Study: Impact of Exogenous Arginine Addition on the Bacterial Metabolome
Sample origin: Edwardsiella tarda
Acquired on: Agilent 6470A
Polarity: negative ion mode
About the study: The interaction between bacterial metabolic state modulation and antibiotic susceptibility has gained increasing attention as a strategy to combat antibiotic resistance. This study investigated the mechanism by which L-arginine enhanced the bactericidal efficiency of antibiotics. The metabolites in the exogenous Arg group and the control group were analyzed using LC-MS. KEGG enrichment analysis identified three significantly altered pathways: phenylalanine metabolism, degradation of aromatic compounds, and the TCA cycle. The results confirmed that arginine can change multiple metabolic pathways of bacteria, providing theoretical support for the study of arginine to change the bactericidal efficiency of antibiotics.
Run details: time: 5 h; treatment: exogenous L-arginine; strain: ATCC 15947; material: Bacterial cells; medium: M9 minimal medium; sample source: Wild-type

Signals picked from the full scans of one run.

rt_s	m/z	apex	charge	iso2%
108	235.858	3.2e5	-	-
109	113.345	1.4e6	-	-
109	333.838	6.0e5	-	-
109	247.923	3.5e5	-	-
109	379.820	3.3e5	-	-
109	137.034	3.3e5	-	-
109	241.913	2.6e6	-	-
109	213.918	2.1e6	-	-
109	112.979	1.6e6	-	-
109	213.910	3.3e5	-	-
109	356.830	1.3e6	-	-
109	198.936	8.8e5	-	-
109	233.881	8.2e5	-	-
109	259.855	6.8e5	-	-
109	241.882	5.3e5	-	-
109	211.907	3.7e5	-	-
110	231.884	2.4e6	-	-
113	277.821	7.9e5	-	-
113	273.827	2.6e6	-	-
113	275.824	2.4e6	-	-
113	235.860	3.5e5	-	-
114	199.804	2.0e6	-	-
114	116.932	8.0e5	-	-
114	116.904	6.7e5	-	-
114	201.801	4.2e5	-	-
115	306.076	3.4e5	-	-
116	112.974	5.0e5	-	-
116	235.939	3.4e5	-	-
117	116.950	6.6e5	-	-
118	233.946	2.8e6	-	-
118	188.948	8.5e5	-	-
118	218.982	7.2e5	-	-
118	283.929	5.7e5	-	-
118	350.874	4.3e5	-	-
118	157.011	2.1e6	-	-
118	223.917	4.3e5	-	-
118	146.982	4.0e5	-	-
118	213.888	4.1e5	-	-
118	171.946	3.4e5	-	-
119	135.030	1.1e6	-	-
120	113.008	1.7e6	-	-
120	301.935	3.6e5	-	-
122	181.011	4.0e5	-	-
123	113.007	1.5e6	-	-
123	112.016	1.2e6	-	-
123	257.947	5.2e5	-	-
123	256.939	5.0e5	-	-
123	246.983	3.7e5	-	-
123	225.001	3.3e5	-	-
123	157.013	2.0e6	1	-
124	111.008	1.8e6	-	-
124	289.936	3.3e5	-	-
125	362.050	9.6e5	1	-
125	191.019	6.5e5	-	-
125	118.931	5.5e5	-	-
126	112.982	1.9e6	-	-
127	112.988	2.6e6	-	-
131	304.526	3.2e5	-	-
131	116.920	1.4e6	-	-
131	137.034	6.2e5	-	-
132	265.048	2.4e6	1	-
132	112.983	1.9e6	-	-
132	196.022	4.6e5	-	-
133	158.081	6.6e5	-	-
135	116.951	7.0e5	-	-
140	116.950	6.6e5	-	-
142	344.040	8.5e5	1	-
142	208.931	3.3e5	-	-
142	163.896	2.6e6	-	-
142	141.018	6.3e5	-	-
143	115.002	7.7e5	-	-
147	113.007	5.1e5	-	-
147	140.985	9.3e5	-	-
150	282.084	8.1e5	-	-
152	112.963	4.0e5	-	-
153	178.995	4.7e5	-	-
154	157.013	1.2e6	-	-
155	116.920	1.3e6	-	-
156	113.008	3.5e5	-	-
158	112.987	1.7e6	-	-
158	261.942	4.6e5	-	-
158	112.989	4.4e5	-	-
164	130.050	5.9e5	-	-
165	192.066	3.2e5	-	-
167	112.962	3.2e5	-	-
172	116.951	5.8e5	-	-
175	116.905	4.2e5	-	-
183	116.952	4.7e5	-	-
192	157.013	3.4e5	-	-
196	362.050	4.0e5	-	-
199	116.905	5.1e5	-	-
201	157.013	3.5e5	-	-
202	116.920	1.2e6	-	-
202	116.951	4.8e5	-	-
203	116.905	5.2e5	-	-
204	116.950	5.1e5	-	-
207	282.084	1.2e6	-	-
207	116.920	1.2e6	-	-
207	267.073	7.8e5	1	-
208	116.903	5.0e5	-	-
212	116.923	3.6e5	-	-
214	157.013	4.1e5	-	-
214	256.955	3.5e5	-	-
216	230.955	3.5e5	-	-
216	116.905	3.6e5	-	-
222	261.892	4.1e5	-	-
222	116.952	4.6e5	-	-
223	116.924	3.8e5	-	-
224	116.904	5.1e5	-	-
225	141.018	6.7e5	-	-
225	198.040	3.2e5	-	-
231	127.002	3.6e5	-	-
232	246.942	5.7e5	-	-
232	102.018	1.0e6	-	-
233	116.933	4.3e5	-	-
238	255.822	1.6e6	-	-
243	257.819	1.6e6	-	-
255	177.844	3.5e5	-	-
256	259.816	5.6e5	-	-
256	221.842	6.0e5	-	-
258	219.845	9.4e5	-	-
258	167.836	3.9e5	-	-
260	141.018	6.0e5	-	-
260	116.950	4.7e5	-	-
262	155.864	5.4e5	-	-
267	135.029	9.0e5	-	-
269	141.018	5.9e5	-	-
272	160.841	1.2e6	-	-
272	164.835	3.7e5	-	-
273	169.833	4.4e5	-	-
274	165.893	8.8e5	-	-
274	116.904	4.4e5	-	-
275	209.833	2.1e6	-	-
275	265.851	1.2e6	-	-
275	153.867	8.9e5	-	-
275	116.950	4.4e5	-	-
275	116.923	3.2e5	-	-
276	267.848	8.6e5	-	-
278	116.952	3.9e5	-	-
279	112.998	8.4e5	-	-
279	116.933	4.5e5	-	-
280	141.018	5.5e5	-	-
281	116.904	4.2e5	-	-
283	376.066	5.8e5	-	-
283	126.030	1.7e6	-	-
285	211.917	4.3e5	-	-
285	750.271	4.0e5	1	-
286	131.034	1.7e6	1	-
286	102.956	1.6e6	-	-
286	166.923	4.1e5	-	-
286	104.953	6.2e5	-	-
286	226.965	3.3e5	-	-
286	116.920	1.4e6	1	-
286	129.974	6.0e5	-	-
286	146.965	5.7e5	-	-
287	116.929	1.7e6	1	-
287	316.947	3.6e5	-	-
288	242.943	1.6e6	-	-
288	310.931	4.6e5	-	-
288	248.960	1.0e6	-	-
289	560.145	2.7e6	2	-
289	817.731	9.9e5	2	-
289	571.134	5.1e5	-	-
289	1010.271	4.8e5	2	-
289	1172.824	3.3e5	-	-
289	461.593	1.3e6	2	-
289	450.079	1.2e6	2	-
289	484.596	7.8e5	2	-
289	438.565	4.9e5	2	-
289	628.594	4.5e5	2	-
289	1091.297	3.4e5	2	-
290	736.704	1.0e6	2	-
290	458.077	6.2e5	2	-
290	187.060	4.5e5	-	-
290	112.989	4.1e5	-	-
291	929.242	5.7e5	2	-
291	655.677	4.4e5	2	-
291	611.137	3.6e5	-	-
291	678.120	3.2e5	-	-
291	501.587	1.1e6	2	-
292	620.597	2.3e6	2	-
292	1191.845	1.7e6	2	-
292	595.663	1.2e6	2	-
292	595.142	1.1e6	1	-
292	1272.872	7.4e5	2	-
292	572.114	6.4e5	1	-
292	1121.810	5.2e5	2	-
292	1384.384	4.9e5	2	-
292	631.588	4.0e5	-	-
292	516.158	3.9e5	-	-
292	623.581	3.7e5	2	-
293	1222.330	1.4e6	2	-
293	1303.357	1.0e6	2	-
293	959.757	9.9e5	2	-
293	1040.784	6.2e5	2	-
293	1028.197	3.6e5	-	-
293	1161.362	2.2e6	2	-
293	767.217	2.0e6	2	-
293	1141.304	1.5e6	2	-
293	1060.278	1.5e6	2	-
293	878.730	1.4e6	2	-
293	785.206	1.2e6	2	-
293	782.682	1.1e6	2	-
293	952.274	8.5e5	2	-
293	265.083	5.5e5	-	-
293	866.237	5.4e5	2	-
293	1033.300	5.4e5	2	-
293	848.249	5.3e5	2	-
293	887.733	5.1e5	2	-
293	102.032	4.1e5	-	-
293	1122.020	3.8e5	2	-
293	1404.409	3.6e5	-	-
293	1152.296	3.5e5	2	-
293	944.736	3.2e5	2	-
294	871.247	1.8e6	2	-
294	979.250	1.2e6	2	-
294	797.703	7.6e5	2	-
294	1061.781	5.4e5	-	-
294	189.057	4.9e5	-	-
294	603.217	3.9e5	-	-
294	863.709	3.9e5	2	-
294	947.259	3.6e5	2	-
294	189.182	3.3e5	-	-
294	393.116	3.2e5	-	-
294	824.214	3.2e5	2	-
294	707.195	1.2e6	2	-
294	222.063	9.8e5	-	-
294	626.169	8.7e5	2	-
294	701.655	6.8e5	2	-
294	202.997	4.3e5	-	-
294	707.264	4.0e5	-	-
294	418.521	3.7e5	-	-
294	719.265	3.7e5	-	-
295	709.193	2.6e6	2	-
295	1160.827	2.1e6	2	-
295	1241.854	1.4e6	2	-
295	1211.869	1.0e6	1	-
295	686.190	9.0e5	2	-
295	445.573	8.4e5	2	-
295	1373.389	7.9e5	1	-
295	1211.352	7.8e5	-	-
295	704.179	6.8e5	2	-
295	1322.880	6.6e5	2	-
295	872.250	6.5e5	-	-
295	1212.373	6.0e5	-	-
295	490.194	6.0e5	-	-
295	1172.322	4.9e5	-	-
295	1403.907	3.8e5	-	-
295	754.242	3.5e5	-	-
295	416.107	3.5e5	-	-
295	296.099	3.4e5	-	-
296	1049.315	2.3e6	2	-
296	1079.801	1.8e6	1	-
296	1130.341	1.6e6	2	-
296	354.105	1.1e6	-	-
296	662.243	8.7e5	1	-
296	641.219	6.6e5	1	-
296	1027.302	6.6e5	-	-
296	628.166	5.1e5	2	-
296	699.142	3.8e5	-	-
296	1090.791	3.6e5	2	-
296	865.743	3.5e5	-	-
296	968.288	2.9e6	2	-
297	998.774	1.5e6	1	-
297	433.568	8.0e5	2	-
297	567.131	7.7e5	1	-
297	457.087	5.1e5	-	-
297	929.381	3.3e5	2	-
297	190.017	3.3e5	-	-
297	112.039	2.2e6	-	-
297	917.748	1.2e6	-	-
297	817.226	1.1e6	-	-
297	999.271	8.1e5	-	-
297	510.592	7.6e5	2	-
297	898.253	6.1e5	2	-
298	725.208	2.7e6	2	-
298	522.598	1.6e6	2	-
298	132.549	8.8e5	-	-
298	132.494	7.8e5	-	-
298	736.199	5.8e5	-	-
298	132.605	5.4e5	-	-
298	1219.391	4.1e5	-	-
299	783.281	6.9e5	1	-
299	669.214	4.6e5	-	-
299	652.211	4.4e5	-	-
299	918.245	3.7e5	-	-
299	679.258	2.4e6	1	8
299	752.226	2.4e6	1	-
299	144.991	1.9e6	-	-
299	495.100	6.2e5	-	-
299	774.209	4.8e5	-	-
299	713.204	4.7e5	-	-
299	561.540	3.7e5	-	-
300	567.152	1.4e6	2	-
300	646.259	7.2e5	1	-
300	849.336	5.0e5	-	-
300	185.006	4.6e5	-	-
300	601.201	2.3e6	1	-
300	686.142	7.1e5	-	-
300	645.765	5.2e5	-	-
301	1205.938	7.9e5	2	-
301	563.102	6.1e5	-	-
301	1270.424	5.8e5	-	-
301	1242.922	5.7e5	-	-
301	1227.222	5.6e5	-	-
301	485.564	3.6e5	2	-
301	306.231	3.5e5	-	-
301	586.130	3.2e5	-	-
302	1214.204	1.6e6	2	-
302	1213.130	7.1e5	-	-
302	1213.228	6.9e5	-	-
302	126.904	4.1e5	-	-
302	544.225	3.5e5	-	-
302	1219.932	3.4e5	-	-
302	303.485	3.0e6	-	-
302	303.359	2.8e6	-	-
302	1232.411	2.7e6	2	-
302	303.610	1.9e6	-	-
302	135.050	1.6e6	-	-
302	1263.402	1.6e6	2	-
302	1239.890	1.6e6	2	-
302	1214.579	1.6e6	-	-
302	136.104	1.3e6	-	-
302	1215.021	1.3e6	-	-
302	136.048	1.2e6	-	-
302	303.371	1.0e6	-	-
302	303.496	1.0e6	-	-
302	1201.377	9.7e5	-	-
302	1226.198	9.6e5	-	-
302	303.735	9.6e5	-	-
302	1214.277	8.9e5	3	-
302	136.160	8.8e5	-	-
302	1215.076	8.7e5	-	-
302	815.952	8.2e5	3	-
302	1219.432	8.1e5	-	-
302	1243.403	7.3e5	2	-
302	1215.109	7.1e5	-	-
302	1201.871	6.8e5	-	-
302	303.621	6.5e5	-	-
302	590.771	6.2e5	2	-
302	303.860	4.3e5	-	-
302	136.216	4.3e5	-	-
302	303.746	4.0e5	-	-
302	1262.925	3.6e5	-	-
303	1269.411	8.2e5	2	-
303	1219.184	5.5e5	2	-
303	1250.883	5.5e5	2	-
303	547.062	5.3e5	2	-
303	492.572	4.4e5	-	-
303	1270.915	3.9e5	-	-
303	1267.414	3.3e5	-	-
303	1274.384	3.2e5	2	-
303	181.049	3.2e5	-	-
304	1496.047	2.4e6	2	-
304	191.034	4.4e5	-	-
304	159.065	3.9e5	-	-
304	139.003	3.5e5	-	-
304	424.110	2.3e6	1	-
304	194.045	1.2e6	-	-
304	920.876	9.9e5	-	-
304	997.028	9.8e5	3	-
304	324.167	6.2e5	-	-
304	1390.988	3.9e5	2	-
304	606.158	3.5e5	-	-
305	942.358	1.2e6	1	-
305	459.683	6.2e5	2	-
305	540.597	4.8e5	-	-
305	611.258	4.2e5	-	-
305	446.093	3.2e5	-	-
305	698.774	1.7e6	2	-
305	739.277	1.5e6	1	-
305	107.049	9.6e5	-	-
305	597.233	7.8e5	2	-
305	517.600	6.6e5	-	-
305	761.260	3.3e5	-	-
306	247.022	1.1e6	-	-
306	419.193	4.9e5	-	-
306	138.055	3.5e5	-	-
307	376.087	1.7e6	1	-
307	551.163	1.6e6	1	-
307	382.100	7.6e5	-	-
307	392.146	6.3e5	-	-
307	444.074	4.7e5	-	-
307	709.765	4.4e5	2	-
307	442.121	4.3e5	-	-
307	1011.032	3.0e6	3	-
307	357.089	2.9e6	1	-
307	131.034	1.9e6	-	-
307	422.093	7.8e5	-	-
307	535.084	7.1e5	2	-
307	1018.359	5.3e5	3	-
307	616.174	5.2e5	1	-
307	338.110	5.1e5	-	-
307	382.550	4.7e5	-	-
307	310.115	3.5e5	-	-
307	596.250	3.3e5	-	-
307	437.179	3.3e5	-	-
308	324.094	1.9e6	1	-
308	153.018	1.7e6	-	-
308	479.178	1.5e6	1	-
